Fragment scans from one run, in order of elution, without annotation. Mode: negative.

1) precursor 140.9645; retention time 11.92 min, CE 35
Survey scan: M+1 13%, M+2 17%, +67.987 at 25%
MZ|Abund
63.961|7
74.993|100

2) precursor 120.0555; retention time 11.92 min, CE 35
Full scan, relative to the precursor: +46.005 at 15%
MZ|Abund
61.987|8
64.005|2
65.013|5
68.969|2
72.069|2
77.959|2
79.029|4
120.056|100

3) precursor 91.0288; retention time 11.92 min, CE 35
MZ|Abund
50.002|25
52.976|3
59.966|4
64.018|3
74.990|36
75.961|3
77.992|3
91.029|100

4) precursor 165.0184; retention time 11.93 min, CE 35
MZ|Abund
79.956|3
82.040|7
90.970|16
121.028|100
149.009|9
165.019|12

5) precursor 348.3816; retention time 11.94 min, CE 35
MZ|Abund
260.939|42
277.911|37
278.912|37
282.932|32
283.933|32
286.919|44
287.917|33
295.923|35
296.921|37
308.913|30
313.895|44
321.903|67
322.934|100
335.391|34

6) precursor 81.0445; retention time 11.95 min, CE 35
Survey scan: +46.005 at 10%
MZ|Abund
64.018|5
65.013|19
81.045|100

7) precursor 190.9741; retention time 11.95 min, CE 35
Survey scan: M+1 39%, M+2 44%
MZ|Abund
74.993|1
90.970|1
132.983|3
150.958|1
164.939|4
172.964|1
190.974|100

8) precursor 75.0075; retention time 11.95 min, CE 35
MZ|Abund
74.993|100

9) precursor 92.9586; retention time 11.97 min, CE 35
MZ|Abund
65.013|100
65.038|34
65.997|58
66.017|15
66.034|16
73.010|90
74.990|35
90.970|30
92.959|77

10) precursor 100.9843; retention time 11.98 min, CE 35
MZ|Abund
56.995|19
58.029|15
61.045|6
69.103|7
74.993|100

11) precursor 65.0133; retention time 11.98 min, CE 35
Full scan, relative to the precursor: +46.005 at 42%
MZ|Abund
63.961|1
64.005|3
64.969|2
65.013|100

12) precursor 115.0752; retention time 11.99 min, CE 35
MZ|Abund
71.013|83
71.049|19
73.039|16
74.993|49
94.892|5
115.075|100

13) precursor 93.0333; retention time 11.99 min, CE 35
MZ|Abund
65.013|6
65.038|2
65.997|2
73.010|6
74.990|3
90.970|2
93.033|100

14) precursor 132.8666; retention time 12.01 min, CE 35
MZ|Abund
65.013|7
74.993|50
91.029|6
93.000|12
106.040|4
132.867|100

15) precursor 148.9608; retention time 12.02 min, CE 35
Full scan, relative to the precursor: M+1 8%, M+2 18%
MZ|Abund
74.993|60
148.961|100

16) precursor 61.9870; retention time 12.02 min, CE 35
MZ|Abund
61.987|100
61.995|17

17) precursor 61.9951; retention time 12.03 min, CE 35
MZ|Abund
61.987|100
61.995|15

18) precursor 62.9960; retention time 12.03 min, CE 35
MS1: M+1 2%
MZ|Abund
60.992|1
62.996|100

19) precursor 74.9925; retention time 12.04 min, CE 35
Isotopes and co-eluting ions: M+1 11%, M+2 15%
MZ|Abund
74.993|100

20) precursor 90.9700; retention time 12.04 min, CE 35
MZ|Abund
50.002|3
59.966|1
62.920|1
74.990|10
90.970|100

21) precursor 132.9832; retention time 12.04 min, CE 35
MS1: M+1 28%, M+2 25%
MZ|Abund
65.013|1
74.993|8
91.029|1
92.032|1
93.000|3
106.040|1
132.983|100

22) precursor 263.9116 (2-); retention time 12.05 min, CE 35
MZ|Abund
202.948|20
215.937|48
216.438|28
224.942|100
225.443|26
228.927|27
237.932|91
238.433|35
250.910|20
250.923|75
251.423|24
259.428|17
259.926|39
263.912|23

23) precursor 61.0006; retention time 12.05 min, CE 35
MZ|Abund
60.992|100

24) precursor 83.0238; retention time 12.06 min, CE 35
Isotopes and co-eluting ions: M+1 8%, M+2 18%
MZ|Abund
58.008|1
65.013|1
66.958|2
81.033|1
83.024|100

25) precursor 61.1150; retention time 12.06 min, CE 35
MZ|Abund
60.992|100

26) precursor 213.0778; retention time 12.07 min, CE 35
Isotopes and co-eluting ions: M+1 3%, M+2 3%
MZ|Abund
63.961|10
64.969|21
65.968|2
92.049|3
93.053|4
136.043|3
141.001|4
142.004|4
147.100|7
148.112|2
149.116|11
156.011|2
157.015|2
213.078|100

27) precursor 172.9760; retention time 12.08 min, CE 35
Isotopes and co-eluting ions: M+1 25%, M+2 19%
MZ|Abund
65.013|3
74.993|47
90.970|12
91.029|3
129.055|6
132.056|8
132.983|100
133.984|3
146.035|4
154.947|31
172.976|91

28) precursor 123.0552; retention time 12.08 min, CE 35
MZ|Abund
57.914|8
58.029|22
64.018|8
65.013|11
81.045|100
82.029|34
95.013|7
123.055|99

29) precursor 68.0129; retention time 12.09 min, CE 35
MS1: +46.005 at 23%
MZ|Abund
50.002|45
65.997|3
68.013|100

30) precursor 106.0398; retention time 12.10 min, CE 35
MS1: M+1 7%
MZ|Abund
59.995|1
64.018|11
65.013|15
79.029|1
103.919|1
106.040|100

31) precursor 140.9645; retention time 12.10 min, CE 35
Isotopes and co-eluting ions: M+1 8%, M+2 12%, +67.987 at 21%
MZ|Abund
63.961|5
74.993|100

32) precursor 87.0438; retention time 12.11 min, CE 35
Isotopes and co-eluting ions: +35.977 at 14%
MZ|Abund
54.081|4
56.081|5
60.414|5
63.579|5
66.447|6
66.476|5
67.593|5
70.463|5
72.294|5
72.336|6
75.542|5
83.392|5
87.044|100

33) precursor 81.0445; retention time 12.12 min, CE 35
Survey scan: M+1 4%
MZ|Abund
64.018|5
65.013|19
81.045|100

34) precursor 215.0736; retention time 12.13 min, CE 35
MZ|Abund
65.957|11
66.965|22
92.049|3
93.053|4
132.983|4
138.039|3
142.996|4
144.000|5
144.008|4
147.100|9
148.961|16
149.116|12
174.941|3
215.074|100

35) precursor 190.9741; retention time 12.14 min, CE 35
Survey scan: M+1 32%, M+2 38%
MZ|Abund
74.993|1
90.970|1
132.983|3
134.981|1
150.959|2
164.939|4
190.974|100

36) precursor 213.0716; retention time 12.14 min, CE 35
MZ|Abund
63.961|44
64.969|100
65.968|5
92.049|14
93.053|16
136.043|13
137.046|7
141.001|19
142.004|25
147.100|35
148.112|7
149.116|58
156.012|7
157.015|9

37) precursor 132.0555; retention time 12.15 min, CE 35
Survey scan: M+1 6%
MZ|Abund
60.904|3
64.018|7
65.013|15
67.029|73
73.068|3
74.993|27
81.045|17
91.029|100
93.000|8
105.045|29
132.056|96

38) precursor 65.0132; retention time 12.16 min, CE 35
MZ|Abund
63.961|1
64.006|3
64.969|1
65.013|100

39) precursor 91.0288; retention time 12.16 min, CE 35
MZ|Abund
50.002|19
59.966|8
69.001|6
74.990|79
91.029|100

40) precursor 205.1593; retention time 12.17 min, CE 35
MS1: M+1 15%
MZ|Abund
74.993|1
205.159|100

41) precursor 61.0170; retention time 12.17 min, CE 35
MZ|Abund
60.992|100

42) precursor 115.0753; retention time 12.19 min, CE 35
MZ|Abund
57.955|6
71.013|34
71.049|22
73.040|18
74.993|57
78.993|6
89.013|6
115.075|100

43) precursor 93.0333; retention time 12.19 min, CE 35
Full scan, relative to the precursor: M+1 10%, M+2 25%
MZ|Abund
57.089|1
62.972|1
65.013|8
65.038|2
65.997|3
66.017|1
73.010|7
74.989|2
90.970|3
93.033|100

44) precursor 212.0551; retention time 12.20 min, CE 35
MZ|Abund
63.961|49
64.969|100
92.049|25
93.033|4
134.027|4
136.043|23
141.001|42
146.097|39
148.112|58
156.012|18

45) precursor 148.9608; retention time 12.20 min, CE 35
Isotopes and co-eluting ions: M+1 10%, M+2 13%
MZ|Abund
74.993|60
148.961|100

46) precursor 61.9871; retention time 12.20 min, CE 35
MZ|Abund
61.987|100
61.995|18

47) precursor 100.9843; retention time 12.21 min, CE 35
MZ|Abund
56.995|14
58.029|16
74.993|100
83.062|8

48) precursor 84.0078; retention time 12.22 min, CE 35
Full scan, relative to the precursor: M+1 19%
MZ|Abund
52.332|100
71.968|100

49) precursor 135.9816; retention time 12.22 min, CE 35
MZ|Abund
63.961|5
64.089|5
75.993|5
76.047|5
77.964|5
88.972|4
96.032|8
106.040|5
109.039|6
133.984|6
135.982|100

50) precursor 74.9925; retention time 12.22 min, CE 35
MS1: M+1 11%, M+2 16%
MZ|Abund
74.993|100

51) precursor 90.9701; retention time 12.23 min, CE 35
MZ|Abund
50.002|2
59.966|1
64.018|1
74.989|8
90.970|100

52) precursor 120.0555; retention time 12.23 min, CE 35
MZ|Abund
51.924|2
61.987|5
65.013|3
65.997|2
79.029|4
120.056|100

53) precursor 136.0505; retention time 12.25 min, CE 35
MZ|Abund
60.001|20
63.961|20
65.959|16
68.013|25
75.993|26
79.020|20
93.033|20
96.032|28
106.040|27
109.040|42
118.040|51
126.053|18
127.051|22
136.051|100

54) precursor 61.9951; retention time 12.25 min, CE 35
MZ|Abund
61.987|100
61.995|18

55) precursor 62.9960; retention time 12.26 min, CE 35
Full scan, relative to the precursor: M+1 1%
MZ|Abund
62.996|100

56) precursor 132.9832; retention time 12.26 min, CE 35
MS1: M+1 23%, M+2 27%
MZ|Abund
65.013|1
74.993|9
91.029|1
93.000|2
106.040|1
132.983|100

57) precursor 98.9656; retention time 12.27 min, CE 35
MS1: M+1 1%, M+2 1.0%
MZ|Abund
63.584|96
86.826|100

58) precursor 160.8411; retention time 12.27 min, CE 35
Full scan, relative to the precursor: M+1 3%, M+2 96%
MZ|Abund
76.990|11
80.916|100
87.007|8
94.963|11
99.044|13
103.919|16
119.060|10
132.983|10
134.035|15
143.034|21

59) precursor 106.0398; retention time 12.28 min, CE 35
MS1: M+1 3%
MZ|Abund
59.995|1
64.018|12
65.013|15
73.094|1
79.029|1
103.919|1
106.040|100

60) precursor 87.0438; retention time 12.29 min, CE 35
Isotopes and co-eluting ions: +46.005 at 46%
MZ|Abund
51.032|5
72.943|5
82.962|5
87.044|100

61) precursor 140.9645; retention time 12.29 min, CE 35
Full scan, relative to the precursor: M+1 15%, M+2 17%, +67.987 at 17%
MZ|Abund
63.961|6
74.993|100

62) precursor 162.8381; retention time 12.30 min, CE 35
MZ|Abund
56.995|6
63.895|5
65.013|7
82.040|28
95.060|5
113.907|4
118.040|4
119.049|4
120.043|4
120.056|10
121.039|13
121.051|100
136.050|24
146.035|5

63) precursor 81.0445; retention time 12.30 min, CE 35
MZ|Abund
64.018|5
65.013|18
78.958|3
81.045|100

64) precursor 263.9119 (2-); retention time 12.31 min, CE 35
MZ|Abund
202.947|16
215.937|54
216.438|26
224.942|86
225.443|38
228.927|21
237.932|100
238.433|27
246.936|15
250.910|24
250.922|61
251.423|34
259.927|35
263.912|27

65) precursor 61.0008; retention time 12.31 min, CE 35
MZ|Abund
60.992|100

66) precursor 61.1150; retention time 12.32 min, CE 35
MZ|Abund
60.992|100

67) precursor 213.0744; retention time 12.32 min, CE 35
MZ|Abund
63.961|10
64.969|20
65.968|2
92.049|3
93.053|4
136.043|2
137.046|2
141.001|4
142.004|5
147.100|8
149.116|12
156.012|2
157.015|2
213.078|100

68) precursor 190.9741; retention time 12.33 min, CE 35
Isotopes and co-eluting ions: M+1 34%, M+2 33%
MZ|Abund
74.993|1
90.970|2
132.983|3
150.958|1
164.939|4
190.974|100

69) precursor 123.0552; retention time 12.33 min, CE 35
MZ|Abund
53.028|6
58.029|14
60.992|6
64.018|15
65.013|14
81.045|97
82.029|35
95.060|8
96.044|8
109.918|7
123.055|100

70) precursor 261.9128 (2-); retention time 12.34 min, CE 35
MZ|Abund
74.993|22
215.937|17
224.943|17
233.999|12
235.434|11
235.933|41
236.434|14
244.939|25
245.439|12
257.929|100
258.430|28
261.913|68
270.918|40
271.419|17

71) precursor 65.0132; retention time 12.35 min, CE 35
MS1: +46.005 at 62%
MZ|Abund
64.006|2
64.969|1
65.013|100

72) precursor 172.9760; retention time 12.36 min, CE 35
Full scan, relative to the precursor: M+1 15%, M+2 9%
MZ|Abund
74.993|48
90.970|11
91.029|3
132.056|9
132.983|100
133.984|3
146.035|5
146.071|3
154.946|24
154.959|3
172.976|88

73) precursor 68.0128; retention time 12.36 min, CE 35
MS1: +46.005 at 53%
MZ|Abund
50.002|43
65.997|3
68.013|100

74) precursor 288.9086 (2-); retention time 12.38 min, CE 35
MZ|Abund
190.974|39
206.952|51
219.129|23
227.945|28
240.935|30
241.435|23
248.965|100
249.940|40
253.925|41
262.919|34
266.941|34
306.956|71
314.882|28
314.938|81

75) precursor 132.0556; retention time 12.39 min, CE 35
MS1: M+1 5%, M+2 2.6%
MZ|Abund
50.002|5
58.029|5
64.018|7
65.013|21
67.029|63
73.017|4
74.993|35
81.045|19
91.029|100
93.000|7
105.045|41
132.056|80

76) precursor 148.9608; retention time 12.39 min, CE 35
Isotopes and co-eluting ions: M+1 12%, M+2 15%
MZ|Abund
74.993|59
106.040|2
148.961|100

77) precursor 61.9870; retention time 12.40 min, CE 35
MZ|Abund
61.987|100
61.995|20

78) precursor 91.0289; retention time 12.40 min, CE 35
MZ|Abund
50.002|18
59.966|5
69.878|4
71.982|3
74.990|49
91.029|100

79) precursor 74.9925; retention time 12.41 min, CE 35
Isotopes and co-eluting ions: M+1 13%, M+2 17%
MZ|Abund
74.993|100

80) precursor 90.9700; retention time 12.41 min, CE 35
MZ|Abund
50.002|1
74.990|7
90.970|100

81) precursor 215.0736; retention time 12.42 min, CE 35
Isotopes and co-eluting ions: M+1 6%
MZ|Abund
65.957|12
66.965|22
74.993|3
92.049|3
93.053|4
132.983|3
142.997|3
144.000|5
144.008|5
147.100|9
148.961|17
149.116|16
174.940|4
215.074|100

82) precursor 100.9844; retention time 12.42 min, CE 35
MZ|Abund
56.995|23
58.029|26
74.993|100

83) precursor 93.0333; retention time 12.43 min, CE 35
MZ|Abund
56.081|1
65.013|5
65.038|2
65.997|2
73.010|7
74.990|2
86.042|1
90.970|2
93.033|100

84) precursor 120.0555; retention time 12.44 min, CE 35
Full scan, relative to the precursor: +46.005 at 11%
MZ|Abund
61.020|1
61.987|4
65.013|6
77.879|1
79.029|2
120.056|100

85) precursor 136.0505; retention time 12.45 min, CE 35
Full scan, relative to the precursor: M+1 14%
MZ|Abund
65.013|53
67.029|38
69.071|39
75.993|48
76.990|34
93.033|50
94.040|49
95.024|30
96.032|54
103.059|34
109.040|53
118.040|50
133.984|45
136.051|100

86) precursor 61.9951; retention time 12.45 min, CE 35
MZ|Abund
61.987|100
61.995|19

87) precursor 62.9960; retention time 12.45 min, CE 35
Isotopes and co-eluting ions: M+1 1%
MZ|Abund
60.992|1
62.996|100

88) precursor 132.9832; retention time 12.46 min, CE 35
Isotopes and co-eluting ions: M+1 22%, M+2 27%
MZ|Abund
65.013|1
74.993|9
91.029|1
92.024|1
93.000|3
106.040|1
132.983|100

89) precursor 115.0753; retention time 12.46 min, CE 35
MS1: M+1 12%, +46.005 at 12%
MZ|Abund
57.970|5
71.013|22
71.049|13
73.040|15
74.993|43
95.869|5
115.075|100

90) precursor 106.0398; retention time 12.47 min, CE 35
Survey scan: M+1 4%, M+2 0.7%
MZ|Abund
59.995|1
64.018|11
65.013|14
106.040|100

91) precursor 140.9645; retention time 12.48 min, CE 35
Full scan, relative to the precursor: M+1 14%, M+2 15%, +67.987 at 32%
MZ|Abund
63.961|5
74.993|100

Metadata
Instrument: Q Exactive
Run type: blank
Method: HILIC negative mode DDA
Study: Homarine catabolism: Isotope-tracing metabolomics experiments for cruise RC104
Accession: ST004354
